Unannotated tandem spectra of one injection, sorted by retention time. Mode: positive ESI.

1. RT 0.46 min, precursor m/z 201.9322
strong (>30%): 101.015
medium (5-30%): 158.960 141.959 140.992 140.908 136.060 130.088 128.949 126.020 120.961 117.933 116.891 114.892 102.019 72.936 58.994 57.987 55.933
weak (<5%): 199.990 84.010

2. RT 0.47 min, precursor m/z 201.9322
strong (>30%): 101.016
medium (5-30%): 146.982 140.910 133.061 126.020 76.038 72.937 58.994 56.048 40.960
weak (<5%): 185.075 166.000 160.958 120.956 71.929

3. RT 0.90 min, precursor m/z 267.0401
strong (>30%): 142.025 137.044 136.060
medium (5-30%): 224.937 152.053 136.929 119.034 110.034 44.049
weak (<5%): 138.049 137.065 118.920 112.050 94.039 82.040 56.963 55.027

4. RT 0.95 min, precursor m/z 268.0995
strong (>30%): 142.024 137.044 136.061
medium (5-30%): 152.055 138.047 119.035 110.034 44.049
weak (<5%): 148.056 94.040 69.033

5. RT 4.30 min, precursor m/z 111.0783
strong (>30%): 97.009 88.003 87.003 82.996 77.997 72.936 57.934
medium (5-30%): 99.997 99.947 98.000 96.008 95.953 93.003 90.948 89.002 86.005 84.994 83.996 81.936 79.996 78.998 68.992 65.992 59.929 55.933

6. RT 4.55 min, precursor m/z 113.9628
strong (>30%): 97.999 97.009 89.001 88.003 78.998 72.936 59.929 57.934
medium (5-30%): 100.956 99.002 98.959 97.950 90.000 84.993 83.995 80.993 79.996 74.936 70.990 63.926 61.926 55.933
weak (<5%): 113.963

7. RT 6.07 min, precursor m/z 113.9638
strong (>30%): 97.009 89.001 88.003 79.995 78.998 59.930 57.934
medium (5-30%): 100.955 98.996 98.960 98.002 93.001 91.000 89.999 85.990 84.993 83.995 74.935 72.936 61.927 60.043 55.933
weak (<5%): 106.016

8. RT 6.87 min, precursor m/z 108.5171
strong (>30%): 97.999 97.008 88.003 87.003 78.998 77.998 57.934
medium (5-30%): 106.014 99.946 98.960 96.008 89.000 86.006 83.995 82.995 81.936 79.996 72.936 68.992 65.992 59.929 55.933
weak (<5%): 100.956 97.953 89.992 84.994 80.940 71.937

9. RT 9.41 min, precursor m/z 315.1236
strong (>30%): 149.058 105.033
medium (5-30%): 150.061 106.036 77.038
weak (<5%): 280.077 124.997 91.053 57.069

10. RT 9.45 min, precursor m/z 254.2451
strong (>30%): 254.245
medium (5-30%): 86.059

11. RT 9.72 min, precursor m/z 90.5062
strong (>30%): 57.934
medium (5-30%): 88.003 84.945 78.998 74.996 61.926 59.929

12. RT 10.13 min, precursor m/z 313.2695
strong (>30%): 149.058 105.032
medium (5-30%): 150.060 77.038
weak (<5%): 185.117 91.053 78.042

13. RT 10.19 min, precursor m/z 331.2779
strong (>30%): 149.058 105.032
medium (5-30%): 150.062 77.037
weak (<5%): 313.271 239.236 106.037 95.083 91.054 71.083 57.069

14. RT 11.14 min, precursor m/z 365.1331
strong (>30%): 365.133
weak (<5%): 282.277 264.267 243.097 184.071 121.100 109.100 105.032 97.099 95.085 83.085 69.069 57.069 55.053

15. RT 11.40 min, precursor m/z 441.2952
strong (>30%): 441.294
medium (5-30%): 124.085

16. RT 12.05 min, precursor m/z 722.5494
strong (>30%): 722.551
medium (5-30%): 184.072
weak (<5%): 714.537 381.106

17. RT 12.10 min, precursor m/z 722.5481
strong (>30%): 722.551
medium (5-30%): 184.072
weak (<5%): 381.105

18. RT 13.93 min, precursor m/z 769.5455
strong (>30%): 184.071
medium (5-30%): 769.554 628.534 627.527 341.300 146.980 124.999 95.084
weak (<5%): 767.531 766.535 629.538 626.514 625.515 203.177 185.075 133.099 119.085 109.099 91.054 86.095 83.084 81.068 71.084 67.054 57.069

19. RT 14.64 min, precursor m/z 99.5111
strong (>30%): 88.003 57.934
medium (5-30%): 98.000 97.951 97.009 93.003 89.001 84.993 83.996 80.994 79.995 78.998 76.932 74.937 66.950 65.991 61.927 59.929
weak (<5%): 84.945 82.013 70.988

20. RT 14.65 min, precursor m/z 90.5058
strong (>30%): 59.929 57.934
medium (5-30%): 89.001 88.003 83.937 78.998
weak (<5%): 84.945 83.996 79.996 74.936 71.029 70.990 61.927

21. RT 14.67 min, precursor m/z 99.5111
strong (>30%): 98.000 97.009 89.001 88.003 83.996 78.998 70.012 59.929 57.934 56.964
medium (5-30%): 97.952 93.002 90.000 88.022 84.993 84.944 79.996 79.017 76.932 74.937 65.964 61.006
weak (<5%): 83.936

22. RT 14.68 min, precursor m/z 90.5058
strong (>30%): 59.929 57.934
medium (5-30%): 89.001 88.003 84.945 78.998
weak (<5%): 86.940 83.995 83.936 80.940 79.995 74.996 74.937 65.991 61.927 60.930 54.936

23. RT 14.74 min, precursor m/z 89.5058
strong (>30%): 88.003 59.929 57.934
medium (5-30%): 84.992 84.945 81.936 80.939 78.998 77.997 74.996 74.936 72.936 71.939 70.989 65.992 55.933 54.937
weak (<5%): 87.002 83.998 82.995 60.929

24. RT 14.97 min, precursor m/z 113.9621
strong (>30%): 97.009 89.001 88.003 78.998 72.936 59.929 57.934
medium (5-30%): 113.963 106.014 100.956 98.998 98.961 98.001 93.001 90.947 90.000 85.992 84.993 83.996 81.995 80.995 79.996 71.928 67.933 55.933
weak (<5%): 93.999 70.941 61.927

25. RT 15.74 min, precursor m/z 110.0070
strong (>30%): 87.003 77.998 55.933
medium (5-30%): 99.947 98.001 96.999 96.008 89.001 88.003 82.995 81.936 79.996 78.997 72.936 68.992 59.929 57.934
weak (<5%): 106.012 105.011 95.010 90.946 83.997 71.939

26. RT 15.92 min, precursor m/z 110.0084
strong (>30%): 87.003 82.996 77.998 55.933
medium (5-30%): 99.947 98.000 97.001 96.008 89.001 88.003 83.994 81.936 78.998 77.001 72.936 68.992 59.929 57.934
weak (<5%): 106.013 98.960 86.006 84.944 81.998 79.994 70.942 42.033

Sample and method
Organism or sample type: Mus musculus
Mass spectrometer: impact II
Preparation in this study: 10 mg tissue extracted with acetonitrile:methanol:water 2:2:1, dried, resuspended in acetonitrile-water 1:1; RP C18 UHPLC (BEH C18) on Bruker Impact II QTOF, positive mode.
Method: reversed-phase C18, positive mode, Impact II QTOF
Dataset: Analysis of dietary 13C6 isotope tracing through untargeted metabolomics - Reversephasepositive part
